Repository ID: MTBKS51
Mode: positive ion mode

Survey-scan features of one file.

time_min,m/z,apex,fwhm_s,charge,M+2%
0.70,146.169,2.5e2,5,-,-
0.72,200.978,3.7e2,4,-,-
0.72,111.014,3.0e2,4,-,-
0.72,182.969,2.8e2,4,-,-
0.72,225.994,2.1e2,4,1,-
0.73,110.005,7.9e2,3,-,-
0.73,223.994,5.2e2,4,-,-
0.73,198.946,3.1e2,4,-,-
0.73,112.011,2.8e2,5,1,-
0.74,131.132,4.1e2,7,-,-
0.76,320.871,8.5e2,2,-,-
0.79,290.852,3.0e3,4,-,-
0.79,206.887,1.7e3,3,-,-
0.79,632.652,9.1e2,2,-,-
0.79,716.613,8.8e2,2,-,-
0.79,718.611,6.3e2,2,-,-
0.79,634.652,6.1e2,2,-,-
0.79,548.694,6.0e2,3,-,-
0.79,464.731,5.8e2,3,-,-
0.79,544.731,5.8e2,3,-,-
0.79,806.536,4.9e2,3,-,-
0.79,802.571,4.8e2,3,-,-
0.79,382.771,4.4e2,3,-,-
0.79,460.773,4.0e2,3,-,-
0.79,550.692,3.3e2,4,-,-
0.79,466.731,3.2e2,2,-,-
0.79,976.456,2.6e2,2,-,-
0.79,720.609,2.5e2,2,-,-
0.79,124.928,2.4e2,4,-,-
0.79,122.927,1.1e3,4,-,-
0.79,542.732,1.1e3,3,-,-
0.79,292.853,1.0e3,4,-,-
0.79,458.773,8.3e2,3,-,-
0.79,208.891,6.1e2,3,-,-
0.80,532.707,4.9e2,2,-,-
0.81,251.036,1.1e3,2,-,-
0.81,181.967,6.8e2,2,-,-
0.81,112.900,6.3e2,2,-,-
0.81,114.898,3.1e2,2,-,-
0.82,222.993,1.5e3,2,-,-
0.82,208.978,8.9e2,3,-,-
0.82,175.123,6.3e2,4,-,-
0.82,213.080,4.7e2,2,-,-
0.83,323.947,3.8e2,2,-,-
0.84,185.038,9.7e2,2,-,-
0.84,139.920,2.8e2,2,-,-
0.85,147.080,4.9e2,3,-,-
0.85,258.116,2.7e2,4,-,-
0.85,104.104,6.6e2,4,-,-
0.86,148.064,3.7e2,3,1,-
0.87,219.032,4.3e2,4,1,11
0.89,455.118,5.7e2,3,1,10
0.90,353.089,2.4e2,2,-,-
0.91,263.021,6.1e2,8,-,-
0.92,458.189,7.8e2,2,-,-
0.92,383.083,5.3e2,5,-,-
0.92,723.196,3.3e2,3,1,-
0.92,117.077,2.4e2,3,-,-
0.93,438.060,7.5e2,2,-,-
0.93,818.127,3.4e2,2,-,-
0.94,396.056,1.6e3,3,1,22
0.94,476.014,1.4e3,3,1,28
0.94,834.090,5.0e2,2,1,33
0.94,359.108,4.8e2,2,-,-
0.94,795.147,4.3e2,2,-,-
0.94,182.036,4.2e2,2,-,-
0.94,344.089,4.1e2,2,-,-
0.94,543.130,4.1e2,3,-,-
0.94,244.099,3.5e2,2,-,-
0.94,198.049,2.9e2,2,-,-
0.94,585.114,2.7e2,2,-,-
0.94,781.134,2.6e2,2,-,-
0.94,833.094,2.6e2,2,-,-
0.94,899.044,2.1e2,2,-,-
0.94,462.000,2.1e2,2,-,-
0.94,820.101,2.0e2,2,-,-
0.95,381.078,1.9e3,5,-,-
0.95,664.118,3.0e2,3,-,-
0.96,513.970,5.4e2,4,1,33
1.30,118.089,2.5e2,3,1,-
1.45,310.094,3.5e2,8,-,-
1.45,179.053,3.4e2,7,1,-
1.45,308.082,2.1e3,6,-,-
1.45,309.101,6.2e2,8,-,-
1.48,745.138,3.8e2,6,1,26
1.56,196.050,1.1e3,7,-,-
1.56,358.102,9.5e2,6,1,15
1.56,411.015,3.2e2,8,1,15
1.56,396.059,2.9e2,7,1,25
1.56,795.146,2.6e2,4,1,32
1.56,491.979,2.9e2,8,-,-
1.56,928.012,2.8e2,5,1,57
1.83,332.137,8.3e2,4,1,5
1.87,613.162,2.7e2,3,-,-
1.88,307.083,5.4e2,4,2,-
1.89,182.087,2.1e2,4,1,-
1.97,132.105,3.9e2,3,1,-
1.97,372.121,2.7e2,3,1,-
1.98,210.067,3.0e2,4,-,-
2.00,121.068,3.1e2,4,-,-
2.05,132.105,3.2e2,4,-,-
2.17,180.094,2.0e2,2,-,-
2.30,538.129,1.1e3,3,1,14
2.37,146.066,4.1e2,3,-,-
2.38,226.075,5.5e2,4,-,-
2.42,210.081,3.9e2,2,-,-
2.56,166.087,6.5e2,3,-,-
2.56,120.083,4.9e2,3,-,-
2.82,400.152,2.8e2,2,-,-
2.82,238.099,2.4e2,4,1,-
3.04,446.023,2.4e2,5,-,-
3.05,536.129,9.6e2,3,1,17
3.05,763.155,7.4e2,3,1,29
3.05,324.097,6.7e2,3,-,-
3.06,342.105,1.2e3,3,1,16
3.06,162.044,4.6e2,4,-,-
3.06,132.051,4.3e2,3,-,-
3.06,374.080,4.2e2,3,1,-
3.06,616.087,3.2e2,3,-,-
3.07,475.983,3.4e2,4,1,48
3.08,395.020,3.3e2,5,1,-
3.11,392.152,2.4e2,3,-,-
3.23,188.075,3.7e2,3,-,-
3.32,502.988,3.2e2,4,-,-
3.32,422.028,2.2e2,4,-,-
3.33,207.060,1.2e3,2,-,-
3.33,369.115,9.4e2,3,1,10
3.33,817.172,3.0e2,3,1,30
3.33,498.173,2.8e2,2,-,-
3.34,414.162,1.5e3,3,1,-
3.34,252.112,1.3e3,3,1,14
3.34,862.219,5.6e2,3,1,-
3.34,202.130,4.9e2,2,1,-
3.34,130.068,4.2e2,3,-,-
3.34,208.069,2.5e2,3,-,-
3.42,207.068,5.0e2,3,-,-
3.42,225.082,2.6e2,3,1,-
3.42,440.044,2.3e2,3,-,-
3.61,277.170,2.2e2,4,-,-
3.73,741.223,3.1e3,3,1,11
3.73,595.164,7.1e2,3,1,-
3.73,433.116,5.0e2,3,-,-
3.74,364.128,2.1e2,3,-,-
3.82,664.109,5.0e2,3,-,-
3.82,208.077,4.4e2,3,1,-
3.82,635.155,3.9e2,3,1,-
3.82,665.115,3.7e2,3,1,26
3.82,607.140,3.6e2,2,2,-
3.82,440.044,3.5e2,4,-,-
3.82,827.163,3.5e2,3,1,-
3.82,404.161,3.4e2,3,1,-
3.82,387.133,3.2e2,3,-,-
3.82,386.125,3.1e2,4,-,-
3.82,790.273,3.1e2,3,-,-
3.82,795.228,3.1e2,3,1,-
3.82,441.049,2.9e2,3,1,-
3.82,826.159,2.5e2,2,-,-
3.82,425.088,2.4e2,3,1,-
3.82,226.087,2.3e2,3,-,-
3.82,800.201,2.1e2,2,1,-
3.83,224.074,2.3e2,3,-,-
3.86,399.124,7.0e2,3,1,-
3.86,237.074,5.4e2,3,-,-
3.86,160.080,3.5e2,3,1,-
3.97,207.068,6.1e2,3,-,-
3.97,404.157,4.3e2,3,1,-
3.97,225.080,3.6e2,3,-,-
3.97,611.160,2.7e2,3,1,-
3.97,440.042,2.0e2,2,-,-
3.99,538.193,2.0e2,2,-,-
4.01,207.142,4.2e2,3,1,-
4.15,1343.341,5.3e2,3,1,25
4.15,354.123,2.6e2,3,1,-
4.16,172.101,3.1e2,3,1,-
4.25,595.164,2.0e3,3,1,10
4.25,433.115,2.7e2,3,-,-
4.34,235.558,2.5e2,3,-,-
4.35,236.187,5.8e2,4,-,-
4.44,399.125,5.3e2,3,1,-
4.44,237.074,4.4e2,3,-,-
4.44,160.080,3.7e2,5,1,-
4.55,207.143,2.0e2,3,-,-
4.59,579.169,2.9e3,3,1,9
4.59,433.114,1.3e3,4,1,6
4.86,705.123,2.8e2,5,-,-
4.87,1075.157,1.5e3,4,1,29
4.87,340.079,9.6e2,5,-,-
4.87,1415.235,9.5e2,3,1,-
4.87,735.084,8.2e2,4,1,27
4.87,208.078,7.2e2,4,-,-
4.87,698.191,6.7e2,3,1,-
4.87,323.081,6.7e2,4,1,-
4.87,341.089,6.7e2,4,1,-
4.87,1045.196,6.2e2,4,1,20
4.87,358.117,4.7e2,4,-,-
4.87,681.165,3.4e2,3,1,-
4.87,703.145,3.1e2,4,-,-
4.87,527.109,2.3e2,3,-,-
4.87,1385.273,2.3e2,4,1,33
4.87,207.294,2.1e2,2,-,-
